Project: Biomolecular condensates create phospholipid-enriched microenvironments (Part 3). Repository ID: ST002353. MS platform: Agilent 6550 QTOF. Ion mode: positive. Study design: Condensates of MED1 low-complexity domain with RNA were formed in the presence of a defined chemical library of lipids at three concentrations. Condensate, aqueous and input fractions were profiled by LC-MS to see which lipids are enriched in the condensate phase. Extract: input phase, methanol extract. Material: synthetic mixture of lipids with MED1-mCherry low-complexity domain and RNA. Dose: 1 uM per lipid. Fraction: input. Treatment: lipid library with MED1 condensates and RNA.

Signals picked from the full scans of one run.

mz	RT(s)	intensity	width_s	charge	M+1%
187.072	156	1.3e5	27	-	-
371.076	156	1.1e5	29	-	-
321.130	156	1.1e5	30	-	-
132.066	156	6.5e4	32	-	-
930.191	157	7.4e4	174	1	38
151.097	158	3.1e4	15	-	-
307.114	159	1.3e5	30	-	-
144.066	159	3.4e4	23	-	-
293.174	161	2.4e6	32	1	15
294.206	161	2.8e5	66	1	17
237.222	161	3.6e4	32	-	-
251.238	162	7.9e4	30	-	-
225.149	163	4.2e4	68	-	-
223.206	164	4.0e4	28	-	-
860.667	165	4.0e4	20	-	-
176.092	166	1.6e5	13	1	14
158.082	166	1.1e5	16	-	-
247.093	167	4.6e4	30	-	-
192.087	168	1.3e5	15	-	-
174.077	169	1.3e5	15	-	-
143.082	169	4.2e4	26	-	-
195.124	170	3.1e5	13	1	10
235.093	170	1.8e5	24	-	-
131.082	170	6.8e4	27	-	-
129.066	170	3.9e4	29	-	-
260.167	173	4.7e4	58	-	-
259.131	173	4.4e4	10	-	-
220.170	174	4.3e4	15	-	-
189.088	175	2.4e5	22	1	9
170.118	176	3.8e4	17	-	-
251.246	179	6.5e4	16	-	-
292.123	179	4.7e4	16	-	-
294.217	182	1.9e5	14	-	-
277.199	182	7.8e4	16	-	-
790.590	182	4.6e4	34	1	43
129.074	182	4.2e4	15	-	-
139.059	183	8.2e4	14	-	-
260.174	183	5.1e4	16	-	-
220.179	183	4.7e4	15	-	-
209.165	183	3.1e4	17	-	-
350.067	185	1.3e5	20	1	15
121.051	185	5.2e4	17	-	-
237.231	185	3.2e4	15	-	-
295.112	186	3.6e5	19	-	-
143.090	186	4.5e4	15	-	-
904.694	186	4.3e4	25	1	52
223.215	186	3.8e4	16	-	-
235.102	187	1.8e5	15	1	11
259.139	187	6.3e4	17	-	-
160.070	188	1.4e5	15	-	-
159.085	189	8.4e4	16	-	-
189.096	192	2.6e5	15	1	9
187.080	192	1.2e5	16	-	-
131.090	192	6.7e4	16	-	-
247.102	193	5.0e4	15	-	-
60.050	194	4.0e4	18	-	-
293.172	196	1.6e6	365	-	-
294.180	197	2.3e5	14	-	-
294.210	197	1.6e5	15	-	-
260.166	197	4.9e4	201	-	-
239.152	199	4.4e5	14	1	12
256.178	199	1.3e5	14	1	19
245.116	199	5.5e4	12	-	-
261.133	201	3.7e4	10	-	-
834.616	205	3.5e4	37	-	-
557.098	206	5.1e4	174	-	-
250.131	208	8.4e4	18	-	-
948.720	210	4.2e4	25	1	49
170.118	210	3.9e4	47	-	-
112.062	211	4.2e4	17	-	-
187.072	218	1.4e5	321	-	-
60.044	220	4.7e4	371	-	-
131.082	227	8.2e4	172	-	-
227.176	230	1.1e5	22	-	-
300.203	232	6.1e5	19	1	15
283.176	232	3.9e5	19	1	15
305.157	232	3.9e4	20	-	-
143.082	235	6.7e4	273	-	-
220.170	236	4.9e4	106	-	-
160.061	238	1.6e5	276	-	-
293.101	239	1.8e7	324	1	13
189.087	239	3.2e5	274	1	10
992.745	240	3.5e4	26	1	60
159.077	242	1.1e5	196	-	-
296.106	242	4.1e4	275	-	-
294.209	249	1.4e5	8	-	-
208.118	261	1.1e5	15	-	-
129.066	267	4.6e4	297	-	-
344.229	274	7.5e5	21	1	16
277.141	274	3.1e4	14	-	-
327.202	275	1.3e5	22	1	19
196.064	281	1.0e5	17	-	-
247.093	286	5.9e4	272	-	-
348.043	294	3.1e4	43	-	-
294.209	295	1.6e5	9	-	-
265.140	295	6.6e4	17	-	-
1080.798	317	3.3e4	21	1	61
371.228	319	3.1e4	15	-	-
388.255	320	4.5e5	18	1	18
292.115	330	8.5e4	82	-	-
1124.824	347	4.0e4	14	1	62
571.430	348	5.7e4	14	2	67
294.209	351	1.3e5	6	-	-
350.059	354	3.8e4	48	-	-
432.281	359	3.2e5	15	1	20
294.209	368	1.3e5	4	-	-
593.444	371	7.8e4	14	2	69
1168.850	372	3.2e4	10	1	68
321.130	375	1.8e5	14	1	15
579.428	380	3.7e4	11	2	64
266.212	380	5.0e4	215	-	-
560.328	383	3.5e4	11	-	-
294.209	386	1.3e5	4	-	-
208.170	387	3.1e4	252	-	-
476.307	389	2.4e5	12	1	21
615.456	392	9.8e4	13	2	67
219.174	395	5.5e4	68	-	-
921.243	396	3.1e4	24	-	-
453.344	399	8.5e4	11	1	27
601.441	400	4.5e4	12	2	67
604.354	410	3.6e4	10	-	-
637.470	411	1.0e5	13	2	75
764.136	417	3.8e4	21	-	-
520.334	418	1.7e5	12	1	24
279.207	419	2.4e5	60	1	18
623.454	420	4.1e4	13	2	74
249.108	422	3.1e4	39	-	-
659.483	429	9.1e4	13	2	74
609.146	431	3.9e4	19	-	-
921.244	432	1.0e5	17	1	33
317.057	432	7.3e4	18	-	-
901.237	432	3.5e4	23	-	-
648.381	436	3.5e4	8	-	-
134.081	437	1.2e5	12	-	-
645.467	438	4.0e4	12	2	81
295.200	441	5.8e4	161	-	-
564.360	445	1.3e5	12	1	28
681.496	446	9.4e4	11	2	78
277.192	448	1.6e6	57	1	17
667.480	453	3.8e4	12	2	76
235.093	455	3.9e5	35	1	10
703.509	461	7.8e4	12	2	77
371.076	464	1.2e5	333	-	-
331.054	468	4.5e4	154	-	-
608.386	471	9.0e4	12	1	35
194.103	473	4.8e6	10	1	7
148.097	473	5.3e4	10	-	-
176.093	473	3.3e4	10	-	-
629.153	474	3.1e4	80	-	-
138.091	475	3.3e4	121	-	-
725.522	477	5.1e4	12	2	83
235.180	478	6.7e4	57	-	-
127.073	482	3.2e4	15	-	-
371.326	484	4.8e4	10	-	-
301.140	486	3.4e4	10	-	-
130.050	488	6.2e4	18	-	-
190.072	489	2.1e5	18	1	9
102.055	489	5.5e4	20	-	-
176.056	490	3.5e5	17	1	7
230.064	490	5.3e4	20	-	-
557.098	491	1.8e5	30	1	22
132.102	491	5.1e4	9	-	-
747.535	493	3.1e4	13	2	87
652.412	495	6.1e4	14	1	30
343.296	496	1.1e5	10	1	19
317.083	500	4.3e4	66	-	-
343.112	502	8.0e4	18	1	15
315.081	503	1.9e6	57	1	10
333.168	503	9.8e4	20	1	21
347.183	503	8.5e4	23	1	21
332.184	503	4.2e4	24	-	-
116.107	503	3.3e4	54	-	-
177.088	504	4.3e4	85	-	-
192.051	508	4.1e4	11	-	-
274.104	510	6.7e4	22	-	-
180.087	512	1.0e6	14	1	7
178.071	513	1.6e5	19	1	7
249.109	513	4.0e4	20	-	-
208.119	514	4.4e4	12	-	-
774.590	516	3.9e4	101	1	31
696.438	518	4.3e4	15	1	35
294.179	519	2.5e5	119	-	-
294.206	519	2.5e5	117	-	-
219.138	519	8.3e4	61	-	-
118.086	519	8.0e4	14	-	-
410.253	519	3.6e4	9	1	27
209.154	519	3.1e4	122	-	-
237.221	520	5.3e4	106	-	-
773.587	521	6.0e4	108	-	-
292.191	522	3.3e4	84	-	-
237.113	523	3.8e5	120	1	15
100.050	523	3.4e4	11	-	-
338.342	523	3.3e4	75	-	-
131.045	528	7.6e4	12	-	-
233.077	528	6.3e4	14	-	-
277.104	528	5.1e4	12	1	15
264.084	529	1.2e6	11	1	10
622.445	529	1.7e5	10	1	35
234.085	529	1.5e5	11	-	-
306.130	529	1.2e5	31	-	-
700.422	529	3.4e4	10	1	41
286.065	530	1.1e5	13	1	11
148.060	531	4.1e4	23	-	-
149.022	533	3.8e4	112	-	-
88.039	534	1.1e5	15	-	-
134.045	535	4.1e5	15	1	5
426.213	535	3.9e4	14	1	26
225.149	536	4.8e5	93	1	16
302.197	536	4.1e4	133	-	-
263.235	536	3.4e4	110	-	-
279.160	537	3.2e4	106	-	-
205.082	538	9.5e4	17	-	-
310.202	539	2.5e5	90	-	-
120.065	539	3.6e4	11	-	-
325.202	541	4.1e5	86	1	22
251.237	541	1.2e5	110	-	-
223.206	541	7.7e4	120	-	-
238.144	541	3.3e4	69	-	-
355.012	542	1.2e5	10	1	13
220.093	542	1.2e5	24	-	-
359.008	543	4.9e4	10	-	-
219.100	544	3.4e4	47	-	-
231.061	545	1.3e5	9	1	9
209.118	547	7.1e4	104	-	-
311.187	548	6.6e5	63	-	-
221.118	549	1.3e5	120	-	-
321.130	551	3.2e6	73	1	12
349.018	551	5.6e5	12	1	14
697.028	551	5.4e4	11	1	40
185.092	552	4.4e4	16	1	13
238.151	552	4.1e4	14	-	-
353.012	552	3.2e4	12	-	-
220.145	553	4.6e4	15	-	-
312.190	555	1.3e5	62	-	-
351.228	556	7.9e4	141	1	33
59.059	556	6.1e4	205	-	-
531.489	556	3.7e4	11	1	41
255.123	556	3.6e4	66	-	-
210.134	556	3.2e4	10	-	-
132.066	557	2.4e5	33	1	7
118.050	557	1.2e5	31	-	-
159.076	557	6.0e4	13	-	-
173.092	557	5.3e4	12	-	-
164.092	558	3.0e5	7	1	8
519.488	558	6.7e4	12	1	38
122.082	558	5.4e4	45	-	-
106.050	558	3.6e4	6	-	-
517.473	560	4.1e4	12	-	-
503.457	561	6.1e4	11	1	36
291.266	561	3.4e4	111	-	-
290.269	562	1.1e5	10	-	-
505.473	562	3.4e4	9	-	-
291.130	563	7.0e4	13	-	-
354.012	564	3.1e4	7	-	-
329.097	567	1.9e6	29	1	12
385.091	568	1.7e5	31	1	19
203.103	569	1.6e5	26	-	-
655.124	569	3.5e4	9	-	-
307.116	571	2.1e7	34	1	16
174.076	572	1.2e5	31	-	-
345.070	573	3.4e4	22	-	-
201.087	574	7.9e4	23	-	-
628.614	575	5.5e4	13	1	50
261.108	577	9.3e4	28	-	-
263.088	578	4.0e5	13	1	11
249.109	579	7.0e5	14	1	11
127.050	583	1.9e5	9	-	-
342.337	583	3.1e4	7	-	-
306.130	584	4.9e4	30	-	-
323.135	584	3.4e4	45	-	-
293.100	585	9.5e5	8	1	11
315.081	585	1.3e5	7	-	-
423.431	585	5.3e4	11	-	-
284.295	585	3.3e4	11	-	-
205.082	587	7.3e4	19	-	-
203.067	587	6.5e4	9	-	-
332.332	587	4.0e4	11	-	-
191.103	590	3.1e4	33	-	-
395.400	591	8.1e4	10	1	29
266.212	592	5.9e4	32	-	-
244.206	592	3.5e4	15	-	-
292.115	593	1.0e7	11	1	12
314.096	593	5.5e5	15	1	14
159.076	593	3.7e4	14	-	-
370.091	593	3.5e4	11	-	-
188.103	594	7.0e4	12	-	-
246.108	594	3.3e4	10	-	-
217.082	596	5.3e5	11	1	10
189.087	597	7.3e4	13	-	-
316.321	597	6.6e4	10	-	-
636.143	597	6.2e4	7	-	-
219.174	599	1.0e5	12	1	24
345.037	599	5.7e4	9	-	-
346.021	601	3.9e4	10	-	-
226.152	601	3.2e4	46	-	-
230.247	601	3.2e4	11	-	-
262.180	602	3.9e4	13	-	-
214.180	602	3.5e4	12	-	-
288.290	604	2.3e5	10	1	18
326.204	605	3.2e4	46	-	-
279.207	606	9.9e5	12	1	17
371.048	606	3.8e4	8	-	-
274.274	607	5.4e4	12	-	-
155.081	608	3.0e5	10	1	8
309.253	610	3.2e4	9	-	-
282.207	611	5.5e4	10	1	33
351.228	612	1.4e5	38	1	23
295.203	613	1.3e5	13	1	18
234.109	613	6.5e4	9	-	-
383.254	613	5.7e4	25	-	-
369.240	613	4.9e4	23	-	-
368.254	613	3.7e4	34	-	-
257.933	613	3.5e4	18	-	-
59.059	614	1.3e5	26	-	-
249.074	615	3.6e4	10	-	-
199.119	616	1.3e5	13	-	-
173.092	616	7.8e4	13	-	-
335.233	617	1.7e5	25	1	22
284.331	617	7.6e4	10	1	19
277.192	619	5.6e6	10	1	16
125.071	619	2.2e5	9	1	7
275.176	620	6.3e4	12	-	-
130.159	621	9.8e5	8	1	10
316.078	622	4.1e4	10	-	-
607.159	624	3.5e5	8	1	36
899.248	624	4.0e4	9	1	48
185.164	624	3.0e4	12	-	-
293.169	626	1.0e6	13	-	-
184.046	627	3.3e4	5	-	-
138.091	628	5.0e4	9	-	-
185.092	628	3.9e4	5	-	-
149.010	628	3.6e4	9	-	-
210.134	629	4.0e6	5	1	8
235.180	629	1.6e5	8	1	16
253.191	629	4.2e4	6	-	-
171.149	629	3.2e4	5	-	-
187.108	630	8.8e4	5	-	-
299.106	630	6.6e4	9	-	-
239.176	631	1.5e5	5	1	16
124.087	631	1.3e5	5	-	-
60.055	631	1.0e5	7	-	-
254.161	631	9.7e4	5	-	-
226.192	631	8.3e4	7	-	-
125.107	631	6.4e4	7	-	-
139.123	631	5.8e4	10	-	-
239.211	631	3.8e4	7	-	-
97.076	631	3.4e4	5	-	-
122.096	632	9.3e5	7	1	9
122.082	632	6.2e5	8	-	-
352.149	632	3.2e5	9	1	13
192.160	632	1.7e5	5	-	-
338.292	632	1.3e5	9	1	21
143.118	632	9.2e4	6	-	-
268.238	632	6.0e4	9	-	-
111.091	632	5.7e4	6	-	-
102.127	632	4.2e4	5	-	-
391.085	632	4.0e4	7	-	-
212.176	632	4.0e4	6	-	-
115.123	632	3.9e4	6	-	-
762.334	632	3.4e4	4	-	-
118.086	633	1.8e5	9	-	-
368.255	633	8.3e4	8	-	-
369.242	633	5.4e4	11	1	26
307.123	634	2.4e6	6	1	13
365.167	634	2.4e5	8	1	23
351.228	634	1.8e5	10	1	24
383.254	634	7.3e4	10	1	29
367.094	634	6.2e4	6	-	-
198.160	634	5.8e4	7	-	-
220.047	634	5.3e4	7	-	-
179.020	634	3.2e4	5	-	-
59.059	635	2.6e5	10	-	-
629.152	635	3.6e4	5	-	-
315.081	636	9.9e5	10	1	11
351.152	636	7.5e5	12	-	-
681.189	636	5.4e4	6	-	-
682.187	636	4.6e4	6	-	-
645.117	637	3.9e4	6	-	-
202.180	638	9.8e4	7	-	-
937.208	638	4.3e4	7	-	-
331.046	639	6.2e5	10	1	11
661.083	639	7.9e4	8	-	-
623.137	640	8.5e5	11	1	22
915.227	640	2.9e5	11	1	32
953.174	640	1.3e5	8	1	33
247.093	648	7.0e4	25	-	-
160.061	651	3.5e5	21	-	-
293.102	652	2.4e7	25	1	20
294.171	652	2.7e5	13	-	-
132.066	654	1.2e5	21	-	-
235.093	659	3.5e6	6	1	8
331.046	659	1.9e5	7	-	-
187.072	666	1.2e6	10	1	8
249.108	669	1.8e5	10	1	12
118.086	671	2.6e5	40	-	-
177.087	675	1.7e5	9	-	-
351.152	680	3.5e5	135	1	16
191.103	681	4.0e4	10	-	-
592.373	683	3.3e4	15	2	61
614.386	697	3.1e4	16	2	66
